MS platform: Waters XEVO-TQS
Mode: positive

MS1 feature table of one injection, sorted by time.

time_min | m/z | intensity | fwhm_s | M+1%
2.94 | 237.663 | 3.2e6 | 10 | -
2.94 | 142.679 | 3.0e6 | 12 | -
2.97 | 226.910 | 1.8e7 | 65 | -
2.97 | 154.776 | 9.6e6 | 155 | -
2.97 | 199.900 | 7.8e6 | 163 | -
2.97 | 285.283 | 7.1e6 | 63 | -
2.97 | 199.196 | 2.7e6 | 10 | -
3.01 | 285.155 | 9.2e6 | 59 | -
3.01 | 284.835 | 7.9e6 | 65 | -
3.01 | 285.347 | 6.6e6 | 53 | -
3.01 | 139.031 | 3.9e6 | 10 | -
3.01 | 138.903 | 3.7e6 | 10 | -
3.01 | 234.207 | 3.3e6 | 14 | -
3.01 | 196.508 | 3.0e6 | 20 | -
3.01 | 149.976 | 3.0e6 | 14 | -
3.04 | 284.899 | 8.7e6 | 51 | -
3.04 | 285.219 | 8.6e6 | 53 | -
3.08 | 139.607 | 2.1e7 | 210 | -
3.08 | 226.846 | 1.8e7 | 61 | -
3.08 | 139.479 | 1.8e7 | 222 | -
3.08 | 227.102 | 1.8e7 | 51 | -
3.08 | 227.358 | 1.1e7 | 59 | -
3.11 | 139.927 | 2.2e7 | 214 | -
3.11 | 226.974 | 2.0e7 | 63 | -
3.11 | 226.718 | 1.8e7 | 57 | -
3.11 | 139.415 | 1.7e7 | 202 | -
3.11 | 227.294 | 1.7e7 | 53 | -
3.11 | 227.230 | 1.7e7 | 59 | -
3.11 | 284.643 | 7.3e6 | 65 | -
3.11 | 269.282 | 5.4e6 | 63 | -
3.11 | 194.908 | 3.6e6 | 8 | -
3.11 | 199.068 | 3.6e6 | 73 | -
3.14 | 238.687 | 1.7e7 | 14 | -
3.14 | 239.199 | 1.6e7 | 12 | -
3.14 | 284.963 | 8.5e6 | 55 | -
3.14 | 154.840 | 7.8e6 | 155 | -
3.14 | 269.858 | 7.1e6 | 135 | -
3.14 | 176.986 | 5.6e6 | 41 | -
3.14 | 110.997 | 4.1e6 | 10 | -
3.18 | 180.570 | 2.8e7 | 167 | -
3.18 | 239.071 | 1.7e7 | 14 | -
3.18 | 238.879 | 1.6e7 | 14 | -
3.18 | 233.823 | 1.6e7 | 137 | -
3.18 | 238.559 | 1.5e7 | 12 | -
3.18 | 238.623 | 1.5e7 | 14 | -
3.18 | 239.263 | 1.3e7 | 14 | -
3.18 | 239.327 | 1.0e7 | 14 | -
3.18 | 238.431 | 8.3e6 | 12 | -
3.18 | 269.794 | 7.5e6 | 128 | -
3.18 | 154.520 | 6.8e6 | 181 | -
3.18 | 276.706 | 6.2e6 | 47 | -
3.18 | 284.579 | 6.0e6 | 63 | -
3.18 | 269.346 | 5.8e6 | 75 | -
3.18 | 270.050 | 5.8e6 | 102 | -
3.18 | 285.411 | 5.4e6 | 51 | -
3.18 | 276.770 | 4.9e6 | 75 | -
3.18 | 227.998 | 4.9e6 | 51 | -
3.18 | 278.370 | 4.8e6 | 137 | -
3.18 | 276.898 | 4.8e6 | 84 | -
3.18 | 239.455 | 4.7e6 | 16 | -
3.18 | 276.514 | 4.6e6 | 18 | -
3.18 | 284.515 | 4.6e6 | 57 | -
3.18 | 260.641 | 4.2e6 | 10 | -
3.18 | 227.550 | 4.0e6 | 27 | -
3.18 | 277.090 | 3.6e6 | 14 | -
3.18 | 285.475 | 3.6e6 | 31 | -
3.18 | 278.306 | 3.5e6 | 16 | -
3.18 | 179.674 | 3.3e6 | 20 | -
3.21 | 139.671 | 2.0e7 | 228 | -
3.21 | 140.119 | 1.9e7 | 228 | -
3.21 | 238.943 | 1.8e7 | 14 | -
3.21 | 238.751 | 1.7e7 | 16 | -
3.21 | 239.007 | 1.7e7 | 14 | -
3.21 | 233.567 | 1.7e7 | 141 | -
3.21 | 238.815 | 1.7e7 | 14 | -
3.21 | 239.135 | 1.6e7 | 14 | -
3.21 | 238.495 | 1.1e7 | 12 | -
3.21 | 239.391 | 7.5e6 | 10 | -
3.21 | 252.896 | 6.7e6 | 84 | -
3.21 | 276.834 | 6.6e6 | 35 | -
3.21 | 252.448 | 6.0e6 | 77 | -
3.21 | 200.156 | 5.8e6 | 114 | -
3.21 | 173.466 | 5.4e6 | 114 | -
3.21 | 195.484 | 5.0e6 | 24 | -
3.21 | 176.794 | 4.9e6 | 35 | -
3.21 | 261.089 | 4.6e6 | 8 | -
3.21 | 276.962 | 4.4e6 | 71 | -
3.21 | 251.104 | 4.3e6 | 55 | -
3.21 | 260.705 | 4.0e6 | 8 | -
3.21 | 183.707 | 3.9e6 | 16 | -
3.21 | 162.649 | 3.7e6 | 20 | -
3.21 | 196.636 | 3.5e6 | 39 | -
3.21 | 177.114 | 3.3e6 | 12 | -
3.25 | 227.038 | 2.1e7 | 67 | -
3.25 | 227.166 | 1.9e7 | 57 | -
3.25 | 226.782 | 1.9e7 | 65 | -
3.25 | 226.654 | 1.6e7 | 75 | -
3.25 | 226.590 | 1.5e7 | 53 | -
3.25 | 226.526 | 1.3e7 | 73 | -
3.25 | 250.848 | 9.2e6 | 53 | -
